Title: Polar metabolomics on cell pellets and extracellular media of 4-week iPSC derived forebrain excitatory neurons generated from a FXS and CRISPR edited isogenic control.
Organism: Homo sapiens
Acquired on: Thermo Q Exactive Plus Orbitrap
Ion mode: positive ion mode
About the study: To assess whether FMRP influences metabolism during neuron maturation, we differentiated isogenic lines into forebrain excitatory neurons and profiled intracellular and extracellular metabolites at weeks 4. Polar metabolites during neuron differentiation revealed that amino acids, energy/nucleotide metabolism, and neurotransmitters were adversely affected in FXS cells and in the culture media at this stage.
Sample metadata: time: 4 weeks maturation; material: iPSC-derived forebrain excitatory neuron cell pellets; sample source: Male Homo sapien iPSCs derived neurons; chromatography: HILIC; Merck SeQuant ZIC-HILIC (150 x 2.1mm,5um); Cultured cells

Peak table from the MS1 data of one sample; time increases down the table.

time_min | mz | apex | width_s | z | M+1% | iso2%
7.57 | 224.112 | 2.6e5 | 34 | - | - | -
7.57 | 146.165 | 2.3e5 | 9 | - | - | -
7.57 | 284.197 | 2.3e5 | 7 | - | - | -
7.57 | 381.151 | 1.6e5 | 16 | - | - | -
7.59 | 146.081 | 1.0e6 | 18 | - | - | -
7.59 | 259.108 | 8.2e5 | 31 | - | - | -
7.59 | 223.119 | 4.6e5 | 62 | - | - | -
7.59 | 142.048 | 3.9e5 | 10 | - | - | -
7.59 | 380.151 | 3.8e5 | 11 | - | - | -
7.59 | 341.174 | 3.3e5 | 10 | - | - | -
7.59 | 120.023 | 2.5e5 | 6 | - | - | -
7.59 | 120.073 | 1.6e5 | 9 | - | - | -
7.62 | 98.061 | 7.5e5 | 14 | - | - | -
7.62 | 143.082 | 6.0e5 | 10 | - | - | -
7.62 | 195.080 | 4.5e5 | 9 | - | - | -
7.62 | 148.097 | 3.5e5 | 16 | - | - | -
7.62 | 384.158 | 3.4e5 | 11 | - | - | -
7.64 | 125.071 | 1.0e6 | 13 | - | - | -
7.64 | 124.079 | 5.5e5 | 13 | - | - | -
7.64 | 158.097 | 4.6e5 | 53 | - | - | -
7.64 | 214.067 | 4.3e5 | 14 | - | - | -
7.64 | 98.097 | 3.4e5 | 57 | - | - | -
7.66 | 251.017 | 2.7e5 | 9 | - | - | -
7.69 | 97.077 | 1.1e6 | 16 | - | - | -
7.69 | 121.063 | 7.6e5 | 10 | - | - | -
7.69 | 125.000 | 7.6e5 | 26 | - | - | -
7.69 | 353.185 | 7.5e5 | 21 | - | - | -
7.69 | 348.070 | 5.6e5 | 10 | - | - | -
7.74 | 144.066 | 6.5e5 | 30 | - | - | -
7.76 | 264.143 | 4.5e5 | 13 | - | - | -
7.78 | 411.161 | 4.2e5 | 7 | - | - | -
7.81 | 87.079 | 9.5e5 | 18 | - | - | -
7.81 | 79.022 | 7.3e5 | 243 | - | - | -
7.81 | 164.067 | 6.6e5 | 18 | - | - | -
7.83 | 258.092 | 7.4e5 | 31 | - | - | -
7.83 | 668.264 | 5.7e5 | 7 | - | - | -
7.83 | 221.019 | 4.6e5 | 26 | - | - | -
7.85 | 131.082 | 6.5e5 | 14 | - | - | -
7.85 | 553.168 | 4.7e5 | 13 | - | - | -
7.85 | 87.056 | 4.5e5 | 27 | - | - | -
7.88 | 115.051 | 9.7e5 | 20 | - | - | -
7.88 | 261.118 | 4.4e5 | 11 | - | - | -
7.90 | 283.110 | 7.5e5 | 23 | - | - | -
7.92 | 262.103 | 7.2e5 | 11 | - | - | -
7.95 | 115.064 | 2.6e5 | 16 | - | - | -
7.97 | 84.081 | 3.8e5 | 11 | - | - | -
7.97 | 182.093 | 2.9e5 | 33 | - | - | -
8.00 | 217.130 | 7.5e5 | 14 | - | - | -
8.00 | 367.066 | 5.4e5 | 30 | - | - | -
8.00 | 622.208 | 2.6e5 | 7 | - | - | -
8.00 | 82.053 | 2.3e5 | 16 | - | - | -
8.02 | 151.048 | 9.3e5 | 16 | - | - | -
8.02 | 348.070 | 6.1e5 | 17 | - | - | -
8.02 | 142.087 | 2.5e5 | 30 | - | - | -
8.04 | 130.059 | 6.2e5 | 16 | - | - | -
8.04 | 191.040 | 5.4e5 | 21 | - | - | -
8.04 | 147.063 | 5.3e5 | 11 | - | - | -
8.04 | 130.039 | 4.8e5 | 6 | - | - | -
8.04 | 229.118 | 4.6e5 | 14 | - | - | -
8.04 | 345.213 | 1.9e5 | 11 | - | - | -
8.04 | 73.790 | 1.8e5 | 13 | - | - | -
8.07 | 95.061 | 1.0e6 | 30 | - | - | -
8.07 | 131.047 | 9.9e5 | 17 | - | - | -
8.07 | 178.059 | 8.0e5 | 24 | - | - | -
8.07 | 173.092 | 6.4e5 | 17 | - | - | -
8.07 | 85.029 | 4.7e5 | 14 | - | - | -
8.07 | 147.019 | 3.6e5 | 14 | - | - | -
8.07 | 130.002 | 3.6e5 | 17 | - | - | -
8.07 | 267.174 | 3.3e5 | 24 | - | - | -
8.07 | 333.063 | 3.0e5 | 14 | - | - | -
8.07 | 230.186 | 1.9e5 | 10 | - | - | -
8.07 | 112.095 | 1.1e5 | 16 | - | - | -
8.09 | 381.079 | 7.4e5 | 10 | - | - | -
8.09 | 185.032 | 5.7e5 | 14 | - | - | -
8.09 | 686.098 | 5.2e5 | 16 | - | - | -
8.09 | 138.103 | 3.7e5 | 24 | - | - | -
8.09 | 293.146 | 3.0e5 | 16 | - | - | -
8.09 | 542.069 | 2.9e5 | 18 | - | - | -
8.09 | 428.037 | 1.6e5 | 10 | - | - | -
8.09 | 151.053 | 1.6e5 | 11 | - | - | -
8.11 | 152.032 | 5.6e5 | 17 | - | - | -
8.11 | 576.194 | 3.8e5 | 13 | - | - | -
8.11 | 107.061 | 3.2e5 | 17 | - | - | -
8.11 | 194.085 | 3.1e5 | 31 | - | - | -
8.11 | 73.790 | 3.0e5 | 10 | - | - | -
8.11 | 278.066 | 2.9e5 | 11 | - | - | -
8.11 | 346.047 | 2.9e5 | 13 | - | - | -
8.11 | 368.185 | 2.8e5 | 16 | - | - | -
8.11 | 369.062 | 2.6e5 | 16 | - | - | -
8.11 | 358.164 | 2.1e5 | 13 | - | - | -
8.14 | 234.077 | 1.0e6 | 16 | - | - | -
8.14 | 213.099 | 8.6e5 | 38 | - | - | -
8.14 | 93.045 | 7.0e5 | 20 | - | - | -
8.14 | 112.087 | 4.8e5 | 35 | - | - | -
8.14 | 158.081 | 4.5e5 | 26 | - | - | -
8.14 | 115.088 | 4.4e5 | 21 | - | - | -
8.14 | 158.097 | 3.7e5 | 57 | - | - | -
8.14 | 272.172 | 2.4e5 | 18 | - | - | -
8.14 | 162.112 | 2.4e5 | 13 | - | - | -
8.14 | 111.069 | 2.3e5 | 24 | - | - | -
8.14 | 225.054 | 2.0e5 | 11 | - | - | -
8.14 | 360.150 | 1.9e5 | 14 | - | - | -
8.14 | 85.052 | 1.7e5 | 10 | - | - | -
8.14 | 244.098 | 1.6e5 | 14 | - | - | -
8.14 | 367.150 | 1.4e5 | 11 | - | - | -
8.14 | 84.050 | 1.2e5 | 7 | - | - | -
8.16 | 157.074 | 8.9e5 | 26 | - | - | -
8.16 | 250.051 | 6.0e5 | 13 | - | - | -
8.16 | 187.127 | 3.4e5 | 33 | - | - | -
8.16 | 130.086 | 3.2e5 | 35 | - | - | -
8.16 | 130.035 | 3.1e5 | 13 | - | - | -
8.16 | 184.181 | 3.1e5 | 20 | - | - | -
8.16 | 189.123 | 2.8e5 | 13 | - | - | -
8.16 | 112.040 | 2.7e5 | 13 | - | - | -
8.16 | 130.099 | 2.5e5 | 11 | - | - | -
8.16 | 147.135 | 2.4e5 | 11 | - | - | -
8.16 | 200.184 | 2.2e5 | 17 | - | - | -
8.16 | 165.112 | 1.4e5 | 10 | - | - | -
8.16 | 377.185 | 1.4e5 | 17 | - | - | -
8.18 | 136.062 | 7.2e5 | 67 | - | - | -
8.18 | 85.042 | 3.2e5 | 17 | - | - | -
8.18 | 143.082 | 1.9e5 | 17 | - | - | -
8.18 | 105.045 | 1.9e5 | 20 | - | - | -
8.18 | 144.138 | 1.6e5 | 13 | - | - | -
8.18 | 88.022 | 1.5e5 | 11 | - | - | -
8.21 | 111.056 | 1.0e6 | 44 | - | - | -
8.21 | 548.171 | 9.7e5 | 10 | 1 | 17 | -
8.21 | 261.144 | 3.7e5 | 16 | - | - | -
8.21 | 239.139 | 3.2e5 | 31 | - | - | -
8.21 | 847.181 | 2.0e5 | 9 | - | - | -
8.21 | 352.124 | 1.8e5 | 10 | - | - | -
8.21 | 116.035 | 1.4e5 | 20 | - | - | -
8.21 | 128.082 | 1.1e5 | 9 | - | - | -
8.23 | 417.143 | 2.1e5 | 13 | - | - | -
8.23 | 151.097 | 1.7e5 | 10 | - | - | -
8.23 | 253.023 | 1.6e5 | 13 | - | - | -
8.23 | 480.209 | 1.5e5 | 14 | - | - | -
8.23 | 112.076 | 1.1e5 | 9 | - | - | -
8.26 | 315.143 | 3.9e5 | 17 | - | - | -
8.26 | 441.176 | 3.6e5 | 21 | - | - | -
8.26 | 201.160 | 2.4e5 | 11 | - | - | -
8.26 | 157.097 | 1.8e5 | 10 | - | - | -
8.26 | 409.230 | 1.8e5 | 14 | - | - | -
8.26 | 118.123 | 1.5e5 | 18 | - | - | -
8.26 | 168.077 | 1.5e5 | 9 | - | - | -
8.28 | 178.123 | 9.0e5 | 16 | - | - | -
8.28 | 97.992 | 1.1e5 | 11 | - | - | -
8.30 | 339.143 | 1.4e5 | 7 | - | - | -
8.30 | 145.134 | 1.4e5 | 20 | - | - | -
8.33 | 88.048 | 8.5e5 | 9 | - | - | -
8.33 | 190.071 | 7.9e5 | 20 | - | - | -
8.33 | 473.120 | 5.9e5 | 20 | - | - | -
8.33 | 158.154 | 5.4e5 | 14 | - | - | -
8.33 | 284.033 | 3.4e5 | 20 | - | - | -
8.33 | 202.180 | 3.0e5 | 30 | - | - | -
8.33 | 246.181 | 2.3e5 | 11 | - | - | -
8.33 | 125.108 | 2.1e5 | 23 | - | - | -
8.33 | 449.088 | 1.8e5 | 14 | - | - | -
8.33 | 89.108 | 1.8e5 | 20 | - | - | -
8.33 | 224.112 | 1.5e5 | 18 | - | - | -
8.35 | 513.140 | 7.8e5 | 17 | 1 | 23 | -
8.35 | 142.123 | 3.8e5 | 10 | - | - | -
8.35 | 223.119 | 3.3e5 | 35 | - | - | -
8.35 | 105.068 | 2.8e5 | 11 | - | - | -
8.35 | 179.049 | 2.4e5 | 16 | - | - | -
8.35 | 82.066 | 2.0e5 | 23 | - | - | -
8.35 | 88.113 | 1.3e5 | 9 | - | - | -
8.37 | 80.050 | 7.7e5 | 31 | - | - | -
8.37 | 102.128 | 7.3e5 | 14 | - | - | -
8.37 | 405.095 | 2.1e5 | 8 | - | - | -
8.37 | 122.081 | 1.7e5 | 10 | - | - | -
8.37 | 184.029 | 1.7e5 | 11 | - | - | -
8.37 | 227.175 | 1.6e5 | 17 | - | - | -
8.37 | 91.030 | 1.6e5 | 18 | - | - | -
8.40 | 291.640 | 2.8e5 | 13 | - | - | -
8.40 | 172.116 | 2.0e5 | 30 | - | - | -
8.40 | 163.076 | 1.3e5 | 18 | - | - | -
8.42 | 405.182 | 6.6e5 | 35 | - | - | -
8.42 | 148.054 | 4.5e5 | 11 | - | - | -
8.42 | 491.157 | 3.8e5 | 14 | - | - | -
8.42 | 79.042 | 3.4e5 | 26 | - | - | -
8.42 | 325.179 | 3.4e5 | 16 | - | - | -
8.42 | 98.072 | 2.8e5 | 18 | - | - | -
8.42 | 85.077 | 2.0e5 | 24 | - | - | -
8.44 | 329.149 | 6.9e5 | 13 | - | - | -
8.44 | 127.087 | 6.7e5 | 7 | - | - | -
8.44 | 118.056 | 4.4e5 | 8 | - | - | -
8.44 | 328.163 | 2.0e5 | 11 | - | - | -
8.47 | 443.093 | 1.5e5 | 13 | - | - | -
8.49 | 421.111 | 8.0e5 | 17 | - | - | -
8.51 | 119.058 | 1.1e6 | 13 | - | - | -
8.51 | 101.035 | 1.0e6 | 16 | - | - | -
8.51 | 184.052 | 4.1e5 | 11 | - | - | -
8.51 | 263.050 | 3.8e5 | 40 | - | - | -
8.51 | 131.034 | 3.4e5 | 21 | - | - | -
8.54 | 238.045 | 7.1e5 | 14 | - | - | -
8.54 | 149.058 | 4.0e5 | 23 | - | - | -
8.56 | 381.103 | 5.6e5 | 25 | - | - | -
8.56 | 153.077 | 5.1e5 | 10 | - | - | -
8.56 | 297.588 | 2.4e5 | 20 | - | - | -
